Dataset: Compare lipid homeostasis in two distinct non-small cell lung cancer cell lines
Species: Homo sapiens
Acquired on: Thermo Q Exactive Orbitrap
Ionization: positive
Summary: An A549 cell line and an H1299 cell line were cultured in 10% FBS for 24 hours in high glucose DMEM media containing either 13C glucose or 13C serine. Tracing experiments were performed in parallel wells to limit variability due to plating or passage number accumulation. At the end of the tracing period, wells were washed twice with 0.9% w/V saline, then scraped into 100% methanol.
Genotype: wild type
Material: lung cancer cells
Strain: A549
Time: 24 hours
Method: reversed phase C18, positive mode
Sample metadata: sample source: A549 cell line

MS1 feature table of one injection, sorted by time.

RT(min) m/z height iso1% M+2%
5.61 320.9185 2.0e6 6 45
5.61 318.9215 1.5e6 6 -
5.61 528.4098 9.3e5 26 6
5.61 240.2318 5.6e5 16 -
5.61 275.2575 5.3e5 18 -
5.61 297.2398 4.8e5 17 -
5.61 556.4409 3.9e5 33 -
5.61 470.8402 3.1e5 - -
5.61 447.9140 2.9e5 - -
5.61 221.1170 2.7e5 - -
5.62 331.1873 1.1e6 23 -
5.62 512.4150 6.2e5 28 -
5.62 399.1780 6.1e5 18 -
5.62 207.0321 5.6e5 - -
5.62 325.1413 4.8e5 15 -
5.62 377.1960 3.0e5 - -
5.64 363.3098 7.9e5 22 -
5.64 468.3886 7.9e5 30 -
5.64 424.3626 7.7e5 22 -
5.64 319.2836 6.7e5 21 -
5.64 421.2223 6.2e5 18 -
5.64 277.1793 5.8e5 22 -
5.64 336.3100 4.6e5 17 -
5.64 460.2928 4.3e5 21 -
5.64 443.2041 4.2e5 17 -
5.64 407.3359 4.2e5 28 -
5.64 299.1610 3.1e5 17 -
5.64 385.2918 3.1e5 23 -
5.64 504.3193 2.9e5 - -
5.64 465.2483 2.9e5 - -
5.64 341.2656 2.8e5 - -
5.65 484.3837 8.3e5 26 -
5.65 449.1481 7.8e5 22 -
5.65 380.3362 4.6e5 23 -
5.65 429.3181 3.0e5 25 -
5.67 840.5675 2.8e5 53 -
5.69 477.0958 9.4e5 20 9
5.69 440.3575 5.8e5 23 -
5.69 415.1051 4.3e5 21 36
5.69 796.5415 4.3e5 47 -
5.69 811.2541 3.7e5 47 -
5.69 397.1390 2.8e5 17 -
5.71 691.3044 1.5e6 38 12
5.71 335.1646 1.0e6 19 7
5.71 669.3223 6.9e5 42 12
5.71 499.0778 4.7e5 32 -
5.71 439.1495 4.4e5 19 -
5.72 323.2553 3.2e5 - -
5.74 343.1535 9.5e5 22 -
5.74 752.5151 6.2e5 46 13
5.75 324.2527 1.2e6 24 -
5.75 346.2347 8.5e5 18 -
5.75 525.1798 7.8e5 29 -
5.75 547.1616 2.8e5 27 -
5.76 396.3314 2.8e5 - -
5.77 326.2088 2.4e5 18 -
5.77 708.4891 8.7e5 44 12
5.77 269.2472 3.8e5 17 -
5.78 440.2672 4.1e5 26 -
5.78 445.2226 3.7e5 23 -
5.78 467.2045 2.9e5 21 -
5.80 335.2788 2.6e5 22 -
5.81 664.4631 1.1e6 36 9
5.83 299.2576 2.4e5 - -
5.86 620.4369 1.2e6 36 9
5.88 291.2527 8.8e5 18 -
5.88 308.2792 2.4e5 17 -
5.90 313.2346 4.3e5 - -
5.90 502.3479 2.4e5 59 -
5.91 249.1848 3.5e5 18 -
5.92 576.4104 1.3e6 32 7
5.92 570.4571 2.4e5 32 -
5.94 339.1571 8.4e5 15 -
5.94 482.4046 4.7e5 23 -
5.94 526.4311 3.5e5 31 -
5.94 942.6362 2.8e5 50 23
5.95 355.2239 4.1e5 17 31
5.95 438.3782 3.6e5 34 -
5.95 390.1694 2.4e5 23 -
5.97 377.3255 3.8e5 35 -
5.98 335.1247 2.6e6 20 -
5.98 421.2319 2.2e6 19 4
5.98 299.1613 1.3e6 13 -
5.98 313.1428 1.2e6 20 -
5.98 532.3838 1.2e6 33 5
5.98 361.2214 5.1e5 17 -
5.98 898.6094 3.9e5 52 13
5.98 269.2084 3.1e5 - -
5.98 281.2471 2.4e5 - -
6.00 289.1534 1.2e6 13 -
6.00 298.3464 7.0e5 20 -
6.00 211.1091 6.5e5 - -
6.00 383.2034 5.5e5 24 8
6.00 207.0322 5.1e5 - -
6.00 407.1707 2.7e5 - -
6.01 719.3354 1.1e6 48 15
6.01 349.1802 1.1e6 18 5
6.01 330.2632 6.6e5 21 -
6.01 352.2451 5.6e5 20 -
6.01 697.3536 5.6e5 46 12
